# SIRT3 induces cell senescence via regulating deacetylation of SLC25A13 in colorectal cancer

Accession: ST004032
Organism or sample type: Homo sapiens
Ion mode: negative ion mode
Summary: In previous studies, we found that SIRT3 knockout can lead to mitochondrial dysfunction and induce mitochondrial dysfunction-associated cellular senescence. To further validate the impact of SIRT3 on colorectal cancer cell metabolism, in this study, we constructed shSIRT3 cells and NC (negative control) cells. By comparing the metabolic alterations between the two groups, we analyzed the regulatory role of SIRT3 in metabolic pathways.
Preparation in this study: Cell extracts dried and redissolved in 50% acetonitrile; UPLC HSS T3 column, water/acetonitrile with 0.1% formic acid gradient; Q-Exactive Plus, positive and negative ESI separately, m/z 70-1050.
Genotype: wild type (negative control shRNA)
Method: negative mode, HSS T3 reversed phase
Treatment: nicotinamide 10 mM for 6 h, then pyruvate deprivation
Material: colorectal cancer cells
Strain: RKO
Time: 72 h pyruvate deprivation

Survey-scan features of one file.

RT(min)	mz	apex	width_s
7.55	96.968	2.1e6	20
7.57	103.918	5.6e5	4
7.57	179.935	2.5e5	151
7.57	110.968	2.4e5	38
7.61	101.023	2.0e6	7
7.61	100.002	5.5e5	372
7.64	158.977	2.4e5	44
7.66	103.918	5.8e5	7
7.67	129.017	8.3e5	13
7.67	302.134	2.6e5	51
7.67	317.098	1.9e5	31
7.69	119.945	2.9e5	41
7.69	146.044	2.8e5	92
7.69	140.010	2.7e5	30
7.71	119.033	3.4e5	15
7.71	181.946	2.0e5	22
7.72	101.023	2.1e6	14
7.72	122.023	1.1e6	9
7.72	102.955	6.5e5	7
7.72	115.038	6.1e5	371
7.72	104.952	2.1e5	39
7.74	78.957	1.7e6	30
7.74	164.955	5.7e5	42
7.74	154.926	2.0e5	23
7.74	180.898	1.8e5	149
7.76	214.047	5.9e5	31
7.77	122.023	9.6e5	5
7.77	102.955	6.2e5	14
7.81	153.054	4.2e5	273
7.83	186.963	2.4e5	28
7.84	129.017	8.1e5	8
7.86	144.065	6.4e5	25
7.86	119.033	3.4e5	8
7.88	131.033	8.3e5	17
7.89	129.017	8.8e5	5
7.91	103.918	7.0e5	12
7.91	88.989	2.2e5	14
7.93	215.867	1.5e6	25
7.93	225.896	1.4e6	22
7.93	217.864	9.6e5	27
7.93	209.832	8.5e5	26
7.93	197.901	8.0e5	27
7.93	84.949	7.2e5	4
7.93	352.852	6.0e5	4
7.93	241.891	5.3e5	26
7.93	201.800	5.0e5	21
7.93	227.893	4.9e5	20
7.93	233.929	4.4e5	32
7.93	362.874	4.1e5	21
7.93	187.872	3.2e5	28
7.93	348.858	3.2e5	4
7.93	157.861	2.8e5	29
7.93	221.901	2.8e5	15
7.93	199.898	2.7e5	25
7.93	187.940	2.3e5	243
7.93	232.930	2.3e5	163
7.93	229.915	2.2e5	25
7.93	189.930	2.1e5	153
7.93	124.889	2.1e5	20
7.93	87.923	2.1e5	143
7.93	105.934	1.9e5	146
7.93	219.861	1.9e5	16
7.93	159.858	1.8e5	25
7.93	189.869	1.8e5	28
7.96	259.021	3.3e5	24
7.99	129.017	8.4e5	5
7.99	88.984	2.0e5	13
8.01	90.990	2.6e5	155
8.05	580.028	8.8e5	12
8.05	631.936	3.3e5	14
8.05	601.007	3.1e5	4
8.05	193.814	2.4e5	20
8.05	116.981	2.2e5	13
8.05	184.984	2.1e5	23
8.05	313.097	1.7e5	16
8.06	606.072	1.4e6	7
8.06	116.033	1.4e6	543
8.06	119.033	4.1e5	51
8.09	312.094	2.0e6	12
8.09	464.096	2.0e6	4
8.09	490.105	1.7e6	4
8.09	483.219	1.7e6	4
8.09	519.157	1.7e6	3
8.09	376.065	1.6e6	4
8.09	321.048	1.6e6	4
8.09	549.179	1.5e6	4
8.09	328.114	1.5e6	6
8.09	191.018	1.4e6	4
8.09	683.162	1.4e6	4
8.09	469.124	1.3e6	4
8.09	328.044	1.3e6	4
8.09	283.080	1.3e6	4
8.09	610.111	1.3e6	4
8.09	390.096	1.3e6	4
8.09	628.169	1.2e6	4
8.09	279.083	1.2e6	4
8.09	613.159	1.1e6	4
8.09	773.195	1.0e6	4
8.09	640.157	9.9e5	4
8.09	439.023	9.6e5	6
8.09	588.137	9.4e5	4
8.09	743.185	8.0e5	4
8.09	337.043	8.0e5	4
8.09	467.090	7.9e5	4
8.09	433.086	7.3e5	4
8.09	554.121	7.2e5	4
8.09	387.151	7.1e5	4
8.09	648.139	6.6e5	4
8.09	133.013	6.4e5	7
8.09	330.166	6.3e5	4
8.09	338.065	5.5e5	7
8.09	298.078	5.5e5	4
8.09	667.167	5.2e5	4
8.09	318.074	5.1e5	4
8.09	557.134	5.0e5	4
8.09	323.027	5.0e5	4
8.09	424.134	4.7e5	4
8.09	304.060	4.5e5	8
8.09	265.056	3.8e5	6
8.09	354.060	3.0e5	5
8.09	299.087	3.0e5	6
8.09	373.098	2.8e5	4
8.09	351.034	2.3e5	4
8.09	329.084	2.0e5	5
8.11	352.088	1.8e6	4
8.11	382.073	1.7e6	4
8.11	365.049	1.6e6	4
8.11	411.125	1.5e6	4
8.11	335.060	1.4e6	5
8.11	96.836	1.4e6	4
8.11	367.099	1.3e6	4
8.11	313.078	1.3e6	4
8.11	332.145	1.1e6	4
8.11	396.052	1.1e6	3
8.11	436.101	1.0e6	4
8.11	544.188	1.0e6	4
8.11	353.120	9.8e5	4
8.11	411.994	9.5e5	4
8.11	571.128	9.3e5	4
8.11	380.060	8.6e5	5
8.11	630.128	7.4e5	4
8.11	527.110	6.7e5	4
8.11	477.113	6.4e5	4
8.11	178.072	6.0e5	4
8.11	417.161	5.9e5	4
8.11	470.223	5.7e5	4
8.11	358.090	5.7e5	4
8.11	315.082	5.7e5	4
8.11	298.069	5.5e5	6
8.11	311.036	5.5e5	4
8.11	130.013	4.5e5	15
8.11	420.107	4.1e5	8
8.11	272.088	3.9e5	5
8.11	397.171	3.6e5	4
8.11	112.002	3.3e5	32
8.11	461.108	3.3e5	4
8.11	350.108	3.2e5	4
8.11	462.065	3.0e5	4
8.11	406.127	2.8e5	6
8.11	604.903	2.7e5	4
8.11	125.022	2.6e5	16
8.11	581.029	2.4e5	16
8.12	117.017	2.1e6	246
8.12	612.261	2.1e6	4
8.12	491.092	1.9e6	4
8.12	295.092	1.9e6	4
8.12	330.129	1.3e6	4
8.12	564.179	1.3e6	4
8.12	566.121	1.3e6	4
8.12	458.177	1.1e6	4
8.12	434.070	1.1e6	5
8.12	350.070	1.0e6	6
8.12	495.100	8.7e5	4
8.12	374.085	8.3e5	5
8.12	373.171	6.3e5	13
8.12	103.002	5.9e5	12
8.12	390.081	5.0e5	4
8.12	446.140	4.7e5	6
8.12	479.126	4.4e5	4
8.12	243.061	4.2e5	8
8.12	507.138	4.2e5	4
8.14	100.002	2.1e6	22
8.14	360.140	2.0e6	5
8.14	232.081	1.9e6	4
8.14	351.058	1.7e6	4
8.14	358.124	1.5e6	4
8.14	561.538	1.4e6	5
8.14	279.097	1.4e6	4
8.14	309.111	1.2e6	4
8.14	294.083	1.1e6	4
8.14	411.025	9.7e5	4
8.14	388.171	9.3e5	5
8.14	130.049	8.1e5	373
8.14	406.090	8.1e5	4
8.14	535.082	6.0e5	3
8.14	300.119	5.2e5	4
8.14	456.162	4.7e5	4
8.14	341.038	4.0e5	4
8.14	289.103	3.8e5	3
8.14	389.078	3.8e5	4
